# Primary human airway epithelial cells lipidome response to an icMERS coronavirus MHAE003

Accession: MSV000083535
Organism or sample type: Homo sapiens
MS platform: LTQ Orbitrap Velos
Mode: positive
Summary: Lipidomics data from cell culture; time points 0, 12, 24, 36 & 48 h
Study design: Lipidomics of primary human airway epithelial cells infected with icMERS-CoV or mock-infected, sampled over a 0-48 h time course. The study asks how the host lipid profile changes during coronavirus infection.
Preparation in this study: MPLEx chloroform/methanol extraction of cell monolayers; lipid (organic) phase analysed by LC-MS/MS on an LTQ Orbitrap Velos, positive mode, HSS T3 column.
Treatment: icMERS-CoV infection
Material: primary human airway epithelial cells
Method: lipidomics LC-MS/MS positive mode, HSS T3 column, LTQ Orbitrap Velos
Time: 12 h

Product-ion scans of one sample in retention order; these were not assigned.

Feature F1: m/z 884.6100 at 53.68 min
top [>60%]: 690.780; 866.824 | high [25-60%]: 699.886; 824.770; 827.016; 868.055 | mid [5-25%]: 553.495; 587.909; 600.603; 602.849; 606.946; 626.838; 629.757; 651.689; 685.732; 690.131; 709.036; 721.317; 736.135; 746.804; 753.238; 756.884; 759.892; 809.082; 812.895; 826.356; 852.932; 859.968

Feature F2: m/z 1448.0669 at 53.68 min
top [>60%]: 716.789; 732.721; 758.885 | high [25-60%]: 690.845 | mid [5-25%]: 714.903; 715.726; 730.812; 733.759; 746.804; 760.229; 899.866; 915.984; 941.997; 1431.288 | low [<5%]: 391.479; 704.784; 717.766; 729.806; 734.827; 771.930; 772.926; 773.810; 818.084; 856.164; 873.943; 913.939; 1388.482; 1389.437

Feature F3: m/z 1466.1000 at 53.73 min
top [>60%]: 732.791; 733.792 | mid [5-25%]: 706.801; 707.789; 734.803; 746.823; 747.801; 758.781; 759.818; 916.922 | low [<5%]: 748.789; 760.781; 915.883; 1406.404; 1407.431

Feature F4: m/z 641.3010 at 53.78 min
top [>60%]: 624.400 | high [25-60%]: 267.312 | mid [5-25%]: 340.099; 623.368

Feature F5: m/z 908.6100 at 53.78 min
top [>60%]: 584.780 | high [25-60%]: 890.870 | mid [5-25%]: 277.927; 281.236; 341.350; 355.227; 467.689; 564.059; 582.808; 585.818; 620.766; 642.867; 714.730; 722.786; 723.731; 732.941; 746.938; 760.004; 790.754; 811.911; 849.722; 850.811; 852.896; 860.009; 876.955; 889.926; 899.726 | low [<5%]: 251.295

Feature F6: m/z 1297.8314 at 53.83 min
top [>60%]: 758.842 | high [25-60%]: 759.902; 1007.151 | mid [5-25%]: 311.693; 502.467; 529.729; 539.702; 602.990; 603.953; 682.959; 760.751; 761.525; 861.126; 864.051; 908.675; 1020.583; 1045.444; 1047.027; 1081.904; 1133.866; 1154.337; 1205.649; 1222.142; 1241.381; 1252.084; 1254.272; 1290.065; 1295.072

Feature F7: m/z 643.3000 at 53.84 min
top [>60%]: 626.486 | mid [5-25%]: 340.234; 342.158; 625.560 | low [<5%]: 341.346; 624.373

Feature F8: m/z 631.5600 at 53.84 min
top [>60%]: 557.651; 613.799; 614.776 | high [25-60%]: 205.247; 347.405; 575.733 | mid [5-25%]: 161.174; 173.185; 274.280; 290.356; 371.386; 395.444; 571.776; 573.780; 613.135

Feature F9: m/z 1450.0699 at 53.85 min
top [>60%]: 717.810; 732.785; 733.905; 915.896 | high [25-60%]: 690.829; 716.735; 718.838; 758.802; 759.820 | mid [5-25%]: 691.902; 692.938; 720.224; 730.498; 734.887; 746.908; 747.925; 760.847; 772.984; 778.217; 901.922; 916.972; 942.966; 1390.606 | low [<5%]: 705.652; 706.679; 743.872; 748.912; 1057.477

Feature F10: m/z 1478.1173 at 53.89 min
top [>60%]: 720.803; 758.812 | mid [5-25%]: 732.767; 734.842; 746.906; 759.775; 772.885; 903.910; 942.048; 1419.542 | low [<5%]: 718.818; 719.934; 760.835; 805.897; 942.962

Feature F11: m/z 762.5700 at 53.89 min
top [>60%]: 184.073 | mid [5-25%]: 185.077; 186.077; 187.081 | low [<5%]: 125.000

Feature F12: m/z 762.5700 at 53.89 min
top [>60%]: 184.120; 577.698 | high [25-60%]: 186.201 | mid [5-25%]: 185.136; 187.081; 621.763 | low [<5%]: 578.614; 719.824; 744.854

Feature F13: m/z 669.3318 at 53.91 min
top [>60%]: 552.850; 571.741; 651.764; 652.662 | high [25-60%]: 544.849; 613.649; 650.801 | mid [5-25%]: 283.302; 295.257; 359.079; 502.816; 523.685; 538.824; 545.748; 549.641; 558.520; 595.555; 612.690; 624.637; 626.639; 627.932; 633.991 | low [<5%]: 339.700; 396.420; 551.711; 561.690; 572.837; 608.660

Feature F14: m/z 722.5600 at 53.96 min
top [>60%]: 184.137 | mid [5-25%]: 185.122; 597.712; 598.726 | low [<5%]: 186.122

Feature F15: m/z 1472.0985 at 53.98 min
top [>60%]: 714.776; 758.813 | mid [5-25%]: 728.749; 772.870; 897.928; 941.992 | low [<5%]: 732.781; 759.729; 781.930; 1413.417

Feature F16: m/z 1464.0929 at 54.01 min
top [>60%]: 732.763 | high [25-60%]: 706.758; 733.739; 758.760; 759.793 | mid [5-25%]: 705.912; 707.707; 720.853; 746.776; 747.764; 772.788; 915.854; 941.996; 942.947 | low [<5%]: 721.872; 760.838; 773.807; 916.958; 944.007; 1405.457; 1406.459

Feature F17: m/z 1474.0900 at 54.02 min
top [>60%]: 716.772; 758.832 | high [25-60%]: 714.797; 715.755; 759.825 | mid [5-25%]: 728.736; 730.900; 760.860; 772.887; 773.884; 941.864; 1415.532 | low [<5%]: 717.700; 729.830; 732.845; 742.885; 774.949; 844.073; 898.119; 899.083; 899.962; 943.020; 1414.432

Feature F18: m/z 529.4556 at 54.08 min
top [>60%]: 511.938 | mid [5-25%]: 118.154; 219.182; 360.712; 386.225; 394.432; 408.502; 443.402; 459.518; 470.281; 471.656; 473.542; 492.970; 493.748; 494.683; 510.651; 512.828 | low [<5%]: 189.170; 217.242; 325.354; 354.749; 367.306; 440.375; 441.473; 466.786; 482.449; 495.451; 516.247

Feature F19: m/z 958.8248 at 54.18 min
top [>60%]: 941.037 | high [25-60%]: 759.966; 898.894; 900.064 | mid [5-25%]: 242.193; 374.360; 381.746; 577.377; 605.727; 616.821; 634.835; 645.872; 698.956; 699.960; 721.820; 757.811; 758.885; 775.951; 790.923; 800.819; 815.635; 818.849; 841.809; 848.228; 912.906; 941.812; 950.462; 952.490

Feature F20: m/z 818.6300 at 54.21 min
top [>60%]: 184.171 | high [25-60%]: 633.852 | mid [5-25%]: 632.864; 760.973; 800.991 | low [<5%]: 563.805; 605.779; 631.888; 733.831; 759.942

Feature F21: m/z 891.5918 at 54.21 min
top [>60%]: 760.855 | high [25-60%]: 759.914 | mid [5-25%]: 631.854; 758.900 | low [<5%]: 583.594; 607.593

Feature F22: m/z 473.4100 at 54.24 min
top [>60%]: 361.419 | high [25-60%]: 135.026 | mid [5-25%]: 136.065; 137.125; 202.258; 247.225; 248.284; 249.308; 417.411; 455.477 | low [<5%]: 201.215; 203.155; 413.871

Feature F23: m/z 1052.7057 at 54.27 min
top [>60%]: 1035.098 | high [25-60%]: 548.781 | mid [5-25%]: 309.351; 566.850; 710.801; 872.973; 890.936 | low [<5%]: 728.800; 1035.767

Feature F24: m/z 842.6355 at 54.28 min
top [>60%]: 657.797 | mid [5-25%]: 184.221; 655.931; 656.896; 784.887; 824.827 | low [<5%]: 587.796; 658.643; 783.846

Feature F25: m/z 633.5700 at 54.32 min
top [>60%]: 348.433 | high [25-60%]: 291.353; 292.354; 349.426; 559.718 | mid [5-25%]: 264.279; 277.326; 278.293; 558.785; 577.745; 615.743 | low [<5%]: 131.054; 136.163; 147.183; 161.190; 173.204; 193.246; 235.223; 236.214; 244.916; 307.338; 576.726; 614.774

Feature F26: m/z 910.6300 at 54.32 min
top [>60%]: 716.708 | high [25-60%]: 724.838 | mid [5-25%]: 308.370; 575.781; 605.897; 628.281; 633.880; 649.186; 692.897; 715.056; 740.883; 762.053; 792.844; 793.989; 852.579; 861.933; 876.062; 878.878; 883.250; 893.001; 894.138 | low [<5%]: 541.693; 626.825; 650.115; 832.866; 837.952; 850.145; 889.788

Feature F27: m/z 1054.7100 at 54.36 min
top [>60%]: 1036.997 | mid [5-25%]: 548.771; 549.874; 550.711; 567.873; 568.882; 875.037; 892.891 | low [<5%]: 310.372; 437.264; 532.768; 566.819; 711.897; 712.788; 729.322; 730.994; 758.901; 890.956; 891.950; 913.025; 1023.112; 1038.068

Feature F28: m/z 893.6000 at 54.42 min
top [>60%]: 633.856; 762.935; 861.824; 876.031 | high [25-60%]: 632.873; 875.262 | mid [5-25%]: 299.317; 453.689; 494.814; 552.761; 585.585; 607.645; 614.772; 627.588; 631.867; 651.933; 679.665; 758.684; 760.016; 760.909; 761.931; 815.938; 834.066; 834.911; 835.738; 847.496; 849.967; 876.984

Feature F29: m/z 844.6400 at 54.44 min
top [>60%]: 184.136; 659.925; 826.983 | high [25-60%]: 758.870; 759.880; 786.896 | mid [5-25%]: 185.190; 315.297; 475.202; 562.462; 564.460; 578.941; 589.867; 605.766; 631.876; 657.817; 658.968; 661.742; 677.896; 746.709; 752.851; 757.819; 767.835; 784.998; 786.004; 801.082; 807.349; 827.752

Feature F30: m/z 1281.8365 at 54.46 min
top [>60%]: 785.774; 921.331; 1222.378; 1264.497; 1268.346 | high [25-60%]: 304.139; 467.698; 528.563; 561.209; 611.656; 638.419; 757.932; 758.889; 802.064; 805.815; 851.636; 898.473; 908.081; 974.589; 1007.423; 1047.051; 1142.072; 1167.982; 1176.077; 1229.502 | mid [5-25%]: 725.486; 1030.709; 1125.578

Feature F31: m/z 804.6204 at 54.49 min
top [>60%]: 184.121; 745.709 | high [25-60%]: 619.794 | mid [5-25%]: 549.877; 605.768; 618.844; 621.767; 663.739; 746.849; 786.874 | low [<5%]: 247.216; 504.568; 522.704; 772.930; 787.880

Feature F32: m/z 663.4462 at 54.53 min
top [>60%]: 495.265; 551.328 | high [25-60%]: 309.279; 607.391 | mid [5-25%]: 184.073; 439.203; 522.524; 663.448 | low [<5%]: 149.096; 403.240

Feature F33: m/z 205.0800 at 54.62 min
top [>60%]: 95.910; 123.097 | high [25-60%]: 91.965; 104.101; 104.882; 109.125; 112.113; 164.922; 176.212; 189.123 | mid [5-25%]: 159.132; 172.006; 178.787; 198.908; 201.924

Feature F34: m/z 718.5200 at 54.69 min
top [>60%]: 184.111 | high [25-60%]: 576.735; 577.702 | mid [5-25%]: 185.109; 575.711 | low [<5%]: 186.014; 477.548

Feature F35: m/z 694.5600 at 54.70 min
top [>60%]: 184.073 | mid [5-25%]: 185.077; 186.077

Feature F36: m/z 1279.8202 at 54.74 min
top [>60%]: 989.128 | high [25-60%]: 758.634; 784.746; 1138.931; 1262.106 | mid [5-25%]: 653.876; 721.104; 749.330; 759.910; 772.879; 786.017; 787.965; 833.127; 851.187; 863.809; 978.326; 987.010; 1016.796; 1038.345; 1072.722; 1103.143; 1141.200; 1207.814; 1219.048; 1219.828; 1244.305; 1261.243; 1269.240

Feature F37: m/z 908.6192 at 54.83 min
top [>60%]: 227.102; 308.255; 348.671; 537.563; 891.867 | high [25-60%]: 292.010; 347.024; 379.038; 429.270; 432.344; 450.797; 493.963; 514.839; 562.314; 588.004; 611.654; 628.687; 642.647; 680.146; 712.555; 801.656; 827.811; 850.380; 859.285; 862.607; 890.016 | mid [5-25%]: 533.469; 625.804

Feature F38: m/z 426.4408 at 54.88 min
top [>60%]: 328.674; 418.051 | high [25-60%]: 109.110; 286.047; 327.247; 362.957; 365.377; 377.793 | mid [5-25%]: 88.091; 114.092; 156.123; 264.308; 289.895; 303.267; 308.942; 329.356; 339.100; 347.228; 350.803; 364.039; 367.387; 391.312; 394.699

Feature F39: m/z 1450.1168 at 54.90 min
top [>60%]: 692.771; 758.781 | mid [5-25%]: 706.757; 716.819; 732.788; 733.732; 772.797; 941.968 | low [<5%]: 690.710; 691.971; 717.845; 718.731; 746.896; 759.853; 875.970; 1391.583

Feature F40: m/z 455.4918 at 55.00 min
top [>60%]: 218.266; 396.342; 425.792 | high [25-60%]: 338.739; 381.769; 396.961; 399.226 | mid [5-25%]: 201.158; 251.899; 255.300; 300.771; 323.714; 328.983; 354.997; 358.737; 367.706; 368.766; 376.752; 384.738; 385.750; 402.866; 407.661; 408.764; 409.499; 413.729; 424.878; 439.486; 440.358

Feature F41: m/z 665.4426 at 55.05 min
top [>60%]: 609.744 | high [25-60%]: 608.674; 647.823 | mid [5-25%]: 184.208; 524.764; 553.620; 591.749; 605.698; 607.789; 619.977; 630.874; 647.002; 648.794 | low [<5%]: 185.231; 384.382; 481.737; 523.776; 552.066; 552.700; 568.155; 587.759; 589.733; 610.743; 616.886; 629.040; 631.870; 636.076; 636.890

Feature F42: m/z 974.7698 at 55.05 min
top [>60%]: 495.265 | high [25-60%]: 439.203; 551.328 | mid [5-25%]: 281.247; 282.250; 309.278; 310.283; 368.390; 607.391 | low [<5%]: 383.140

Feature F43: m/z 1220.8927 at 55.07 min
top [>60%]: 310.044; 1204.154 | high [25-60%]: 353.435 | mid [5-25%]: 287.336; 291.325; 419.651; 441.493; 551.711; 569.616; 595.708; 613.705; 639.750; 657.729; 683.730; 701.709; 895.844; 939.956; 1202.827 | low [<5%]: 331.397; 336.224; 401.478; 485.482; 547.619; 611.721; 727.817; 745.827; 763.802; 1204.979

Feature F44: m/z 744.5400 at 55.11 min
top [>60%]: 603.753 | high [25-60%]: 184.126 | mid [5-25%]: 185.067; 601.776; 602.756 | low [<5%]: 186.087

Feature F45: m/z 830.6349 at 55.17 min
top [>60%]: 184.092; 645.781; 771.688 | high [25-60%]: 772.855 | mid [5-25%]: 575.791; 631.887; 644.861; 646.828; 647.713; 732.875; 812.915 | low [<5%]: 184.837; 246.232; 247.172; 397.669; 535.796; 556.743; 561.821; 632.790; 643.771; 661.949; 741.955; 742.739; 743.857; 774.717; 795.623; 813.748

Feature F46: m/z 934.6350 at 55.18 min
top [>60%]: 629.892; 917.054 | high [25-60%]: 792.936; 875.020; 876.993; 899.865; 906.453; 916.406; 917.672 | mid [5-25%]: 306.337; 330.345; 561.830; 577.050; 651.700; 674.991; 694.744; 700.781; 704.922; 740.797; 748.973; 749.943; 785.768; 790.689; 804.883; 851.578; 875.695; 878.954; 907.519

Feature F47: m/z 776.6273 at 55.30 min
top [>60%]: 184.073 | high [25-60%]: 185.077; 186.078 | mid [5-25%]: 187.081 | low [<5%]: 97.101; 125.000; 237.221

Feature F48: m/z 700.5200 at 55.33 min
top [>60%]: 364.388; 365.412 | high [25-60%]: 366.399; 682.748 | mid [5-25%]: 335.393; 336.416; 390.452; 391.448; 392.428; 681.680 | low [<5%]: 559.760

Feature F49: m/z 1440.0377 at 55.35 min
top [>60%]: 184.073 | mid [5-25%]: 185.077; 601.504; 1246.149; 1268.377; 1297.056 | low [<5%]: 106.912; 124.999; 210.861; 226.254; 240.035; 336.915; 345.207; 390.996; 392.729; 529.693; 537.966; 663.337; 724.938; 814.816; 959.979; 1014.469; 1177.399; 1179.866; 1259.820; 1317.844; 1405.890; 1416.135

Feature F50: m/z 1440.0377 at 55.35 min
top [>60%]: 601.690; 742.693 | high [25-60%]: 698.716 | mid [5-25%]: 364.345; 719.873; 720.878; 964.999 | low [<5%]: 557.717; 692.789; 693.838; 718.806; 721.774; 746.895; 747.727

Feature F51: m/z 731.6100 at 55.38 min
top [>60%]: 184.147 | mid [5-25%]: 713.862
